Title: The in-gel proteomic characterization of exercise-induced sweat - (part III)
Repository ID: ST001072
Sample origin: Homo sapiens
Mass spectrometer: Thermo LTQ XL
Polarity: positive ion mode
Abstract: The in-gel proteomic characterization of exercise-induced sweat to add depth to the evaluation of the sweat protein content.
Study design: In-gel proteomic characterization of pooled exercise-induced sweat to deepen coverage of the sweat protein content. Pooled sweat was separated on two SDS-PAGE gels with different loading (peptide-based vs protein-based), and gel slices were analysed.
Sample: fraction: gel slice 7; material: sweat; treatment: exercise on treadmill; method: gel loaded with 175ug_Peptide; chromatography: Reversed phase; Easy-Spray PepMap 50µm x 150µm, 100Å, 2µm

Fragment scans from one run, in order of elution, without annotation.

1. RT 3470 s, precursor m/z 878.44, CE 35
        mass           RA
=========================
      480.31           13
      579.32            8
      648.35            7
      649.77            7
      664.58            9
      666.29           11
      692.36            9
      724.43            9
      730.60            7
      746.36            7
      747.51            8
      748.91            7
      761.34            7
      762.26           11
      763.79           22
      765.27           44
      772.66            8
      779.40            7
      793.01            8
      815.45            8
      816.48           15
      818.82           24
      829.89            9
      831.89           15
      832.92           16
      833.58           19
      840.03            8
      841.88           47
      842.99           10
      843.65           15
      846.29            7
      850.38           48
      857.85           21
      859.55           74
      860.45          100
      861.58           70

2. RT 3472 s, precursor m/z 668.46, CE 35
        mass           RA
=========================
      229.11            7
      257.11            4
      350.35            7
      351.30            6
      368.28           40
      396.25           19
      414.07            5
      465.21            5
      467.28           30
      485.46           45
      493.40           15
      649.55            9
      650.49          100

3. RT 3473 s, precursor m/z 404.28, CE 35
        mass           RA
=========================
      186.15           15
      229.10          100
      247.12           95
      360.14            6
      363.02            6
      368.21           38
      385.16           12
      386.17           40
      387.20           12
      388.08            7
      388.99            6

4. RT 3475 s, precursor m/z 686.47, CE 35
        mass           RA
=========================
      643.14            5
      650.25            5
      666.22            6
      667.54            8
      668.39          100
      669.33            5

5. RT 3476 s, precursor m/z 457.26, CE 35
        mass           RA
=========================
      383.34            5
      401.05           13
      411.28          100
      412.34            5
      413.25            6
      421.18            9
      429.20            6
      437.17            6
      438.52           19
      439.28           41
      440.27            7

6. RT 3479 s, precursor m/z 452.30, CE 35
        mass           RA
=========================
      310.35            5
      335.23           11
      338.24           10
      339.19           12
      353.28           17
      357.05            7
      370.42            5
      371.36            4
      378.18            7
      380.12            8
      388.19            6
      389.24           36
      390.12            7
      393.09            5
      395.36            7
      396.25            8
      406.15           14
      407.27            7
      408.31           13
      411.02            6
      416.27           16
      417.29           10
      422.19            7
      424.18           22
      425.31            4
      434.11          100
      435.34           21

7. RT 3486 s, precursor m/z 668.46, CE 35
        mass           RA
=========================
      368.23           22
      396.31            9
      414.42            9
      467.40           19
      485.32           26
      493.42            9
      606.41            8
      611.18            4
      622.42            6
      624.34           12
      632.34            7
      640.53            6
      649.82           27
      650.47          100
      651.43           14

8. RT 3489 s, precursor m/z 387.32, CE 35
        mass           RA
=========================
      351.20           12
      369.22          100
      370.19            5

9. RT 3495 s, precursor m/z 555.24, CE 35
        mass           RA
=========================
      211.01           11
      227.05            7
      367.14           39
      381.27           28
      395.29           12
      409.25           14
      423.28            5
      437.22          100
      509.38            5
      511.47            5
      518.24            4
      526.45            4
      535.83            7
      536.62           27
      537.38           26
      538.39            5

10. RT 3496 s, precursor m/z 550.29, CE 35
        mass           RA
=========================
      227.13            5
      345.17           13
      387.33            5
      388.35            5
      391.31            6
      397.23           15
      401.19            4
      414.39            4
      415.29           24
      422.33            4
      449.10            5
      461.60            5
      475.46            4
      477.44            4
      487.44            4
      488.56            5
      489.46            5
      503.36            4
      504.28            9
      505.34           12
      507.25            8
      508.37            5
      513.13           10
      514.47           40
      515.22           10
      521.34            7
      522.17            7
      531.41           59
      532.46          100
      533.29           74

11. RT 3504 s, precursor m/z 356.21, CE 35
        mass           RA
=========================
      131.10            7
      145.10           17
      147.18            9
      157.15            9
      159.18           22
      161.21            8
      171.15            7
      173.14           12
      175.21            8
      183.21            7
      185.17           18
      187.21           10
      199.17           34
      201.27           12
      209.19           34
      213.21           48
      215.22           13
      223.12            9
      227.19           65
      237.23           11
      239.25            7
      241.25           46
      245.21           33
      247.18           10
      254.33            8
      255.21           22
      259.16           14
      261.27            8
      273.24           20
      295.18           16
      299.20           10
      309.28           10
      319.30           91
      320.37            8
      337.18          100
      338.27           11

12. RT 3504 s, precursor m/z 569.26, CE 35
        mass           RA
=========================
      333.10            5
      381.27           12
      395.24            6
      409.41            7
      413.18            4
      423.34            8
      437.50            7
      441.39            4
      457.23           12
      469.35           18
      479.41            4
      486.19            4
      494.22            7
      495.25           15
      507.27            7
      509.17            9
      512.17            8
      513.13           37
      514.37            5
      515.18            5
      522.21            4
      523.21           14
      524.51           22
      525.29           26
      532.40           11
      533.37           18
      540.29            7
      541.26           14
      549.13           13
      550.21           30
      551.17          100
      552.41            5

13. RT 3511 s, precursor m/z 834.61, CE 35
        mass           RA
=========================
      519.11            7
      550.08            5
      562.39            4
      563.49           10
      632.51            6
      644.61            7
      648.45            7
      663.35            4
      664.67           11
      684.87            5
      692.72            4
      704.47            4
      719.23            4
      733.63            5
      735.05            8
      741.98            4
      753.91            7
      763.22           16
      770.19            4
      772.05            5
      773.04            6
      774.56            5
      785.18            4
      788.33           11
      789.16            7
      790.30           11
      791.66           12
      797.61           11
      798.55           19
      806.60            5
      807.63            7
      815.22           16
      816.17          100
      816.92           21
      817.72            7
      834.63            9

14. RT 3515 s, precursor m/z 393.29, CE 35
        mass           RA
=========================
      376.29          100

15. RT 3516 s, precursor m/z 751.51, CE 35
        mass           RA
=========================
      376.29          100

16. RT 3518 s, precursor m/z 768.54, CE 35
        mass           RA
=========================
      259.23           11
      270.30            9
      348.76           10
      393.36           18
      430.36            9
      473.24           11
      479.37            9
      481.27            8
      483.36            8
      516.53            7
      540.93            9
      579.16            7
      582.35           11
      598.17            9
      640.38           10
      662.29            9
      692.74           11
      693.52            8
      694.30           17
      705.70            8
      706.45            9
      708.70           12
      711.60           15
      715.31           28
      720.36            8
      721.81           14
      723.17           14
      723.98           12
      724.68           12
      731.73           11
      733.09           31
      741.15            9
      749.47           30
      750.19          100
      750.79           64
      751.41           17

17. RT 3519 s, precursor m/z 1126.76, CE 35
        mass           RA
=========================
      362.38            5
      436.39            6
      475.35            9
      487.57           12
      565.47            8
      605.21           21
      643.18            5
      669.99           10
      702.49            7
      784.73            5
      793.17           27
      798.51           19
      813.28           14
      819.43           13
      834.48           11
      869.15           26
      872.70            6
      881.97           11
      885.41           12
      922.50            6
      924.29            8
      952.09           19
      954.56            6
      993.09            8
     1012.80            6
     1036.11           11
     1072.86           20
     1079.82           40
     1080.46           17
     1082.51            8
     1083.17            8
     1090.63           34
     1108.34          100
     1108.96            8

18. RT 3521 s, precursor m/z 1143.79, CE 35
        mass           RA
=========================
      487.27           27
      756.83           15
      785.74           19
      857.22           36
      926.83           21
      933.21           36
      934.54           25
      952.12            8
      954.81           12
      984.83           13
      993.50           13
     1011.50           19
     1025.87           28
     1026.48           26
     1027.46           53
     1055.01           18
     1095.29           21
     1097.14           16
     1099.69           24
     1107.71           15
     1117.37            8
     1121.49           22
     1125.39          100
     1126.37           66
     1127.48           14

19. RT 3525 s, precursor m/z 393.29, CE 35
        mass           RA
=========================
      376.29          100

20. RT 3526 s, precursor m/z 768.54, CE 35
        mass           RA
=========================
      284.28           12
      330.86            9
      373.40            8
      393.26            5
      405.43           12
      434.53            5
      451.40            5
      455.36            8
      503.41            7
      504.50           11
      533.53            6
      541.03            7
      542.18            9
      545.21            5
      565.89           10
      609.78           16
      610.92           10
      623.43           26
      625.26            6
      640.87            7
      662.30            7
      687.78           10
      694.26           11
      696.43            8
      697.63            5
      713.29            5
      714.27            8
      715.33           11
      729.14            9
      731.09           11
      732.65           21
      733.38           31
      741.19            7
      749.40           19
      750.53          100
      751.65           18

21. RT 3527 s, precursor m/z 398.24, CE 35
        mass           RA
=========================
      171.07           15
      176.02            6
      185.30            6
      212.91           11
      215.27            6
      227.12           34
      228.20            6
      245.34           21
      257.33            6
      260.17            6
      264.55           12
      271.21            6
      284.21            6
      297.47           11
      306.06            9
      313.25            6
      314.25            6
      315.21            6
      323.34            9
      324.14            6
      336.17           11
      341.07           10
      343.32            8
      350.78            8
      352.61            6
      354.35           10
      355.11            7
      361.52           10
      369.32           20
      370.25           14
      379.15          100
      380.24           68
      381.19           21
      382.34           13
      383.30           56
      398.01            7

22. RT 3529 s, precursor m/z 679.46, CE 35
        mass           RA
=========================
      295.15            7
      313.38           17
      329.28           10
      388.99           15
      390.54           10
      445.24           27
      446.28           10
      447.10            7
      454.29            8
      470.27           10
      477.32           14
      488.51           14
      505.49           19
      506.53           19
      507.49           27
      535.13           22
      535.95           12
      545.52           22
      548.26           11
      549.66            7
      563.30           67
      599.33           16
      603.48           26
      605.06            7
      619.21           10
      621.62           79
      622.60           36
      638.31           13
      639.35           10
      643.44           11
      644.06           12
      659.27           23
      660.41           42
      661.37          100
      662.63            8
      679.56            8

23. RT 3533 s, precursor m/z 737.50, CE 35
        mass           RA
=========================
      329.24            8
      331.17           12
      371.32            5
      387.36           10
      389.16           24
      429.52            8
      445.20            7
      447.35           38
      448.31            8
      487.42           13
      488.45            6
      503.35            7
      505.32           46
      506.14            5
      545.47           14
      546.50            6
      561.39           14
      563.46           41
      564.60           10
      603.49           17
      604.54            9
      619.50            4
      621.41           48
      622.58           15
      661.54           24
      662.64            4
      679.53          100
      680.66           30
      719.00            6
      720.31            4
      737.73           25

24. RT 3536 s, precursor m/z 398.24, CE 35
        mass           RA
=========================
      158.65           22
      211.15           11
      227.11           20
      228.18           25
      239.81           18
      245.54           24
      250.04           11
      269.21           31
      280.33           10
      281.28           26
      291.07           17
      292.22           10
      297.16           15
      302.27           21
      310.22           24
      313.41           17
      315.26           36
      316.32           13
      323.53           12
      328.28           20
      338.31           37
      341.32           18
      342.03           12
      352.81           30
      354.24           15
      356.21           13
      357.27           22
      361.35           26
      369.03           12
      370.23           51
      379.26           61
      380.14           44
      381.02          100
      382.10           38
      383.45           31
      384.09           19

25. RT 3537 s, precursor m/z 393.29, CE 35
        mass           RA
=========================
      374.14            7
      374.76            4
      375.74           20
      376.46          100

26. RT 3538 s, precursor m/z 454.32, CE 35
        mass           RA
=========================
      149.14            8
      225.26            6
      334.58            7
      336.20            5
      355.41           33
      363.48            5
      373.27           42
      393.49            4
      398.44            7
      401.35          100
      407.56           10
      408.55            4
      410.12           10
      418.30            4
      419.04            8
      425.50            6
      427.24            5
      436.24           13
      439.42            7

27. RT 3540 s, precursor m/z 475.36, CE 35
        mass           RA
=========================
      376.24          100
      457.19            7

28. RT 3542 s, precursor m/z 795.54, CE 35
        mass           RA
=========================
      331.38            6
      371.20            5
      387.30            4
      389.20           16
      390.30            6
      429.28            5
      445.39            7
      447.32           24
      487.31           10
      503.43            9
      505.33           35
      506.43            9
      545.43           12
      546.46            6
      561.47           10
      563.48           43
      564.44            6
      603.58           35
      619.61            7
      621.52           60
      622.69           12
      661.56           21
      677.71            6
      679.47           51
      680.66           18
      719.61           21
      737.60          100
      738.60           36
      777.57            6
      795.73           35

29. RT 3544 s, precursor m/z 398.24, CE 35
        mass           RA
=========================
      121.99           21
      176.86            8
      194.07            7
      210.39           17
      223.10           12
      245.09            9
      249.60           15
      265.27           12
      273.40           25
      286.14           13
      288.49           24
      296.30           12
      313.27           11
      315.23           30
      316.35           12
      322.19            7
      333.32           32
      334.85           21
      336.49           19
      341.19           16
      342.44           10
      352.21           20
      353.13           19
      357.20            7
      363.55            9
      367.23           18
      369.42           55
      370.25           11
      373.21           14
      379.30           50
      380.17          100
      381.12            7
      382.27           62
      383.27           27
      384.20           21
      398.32           14

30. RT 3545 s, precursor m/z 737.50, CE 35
        mass           RA
=========================
      257.17           13
      311.46           15
      331.11           18
      339.99           11
      375.31           17
      387.49           14
      389.53           38
      428.88           21
      446.41           11
      447.36           27
      448.40           31
      458.72           12
      487.45           32
      503.21           34
      509.43           12
      535.36           14
      537.43           19
      545.74           23
      546.48           14
      561.54           27
      563.35           64
      564.82           22
      565.60           42
      598.40           14
      601.61           14
      606.08           28
      621.51           22
      636.58           36
      661.70           26
      669.01           11
      679.34          100
      680.72           38
      691.64           38
      718.98           27
      719.77           42
      737.76           39
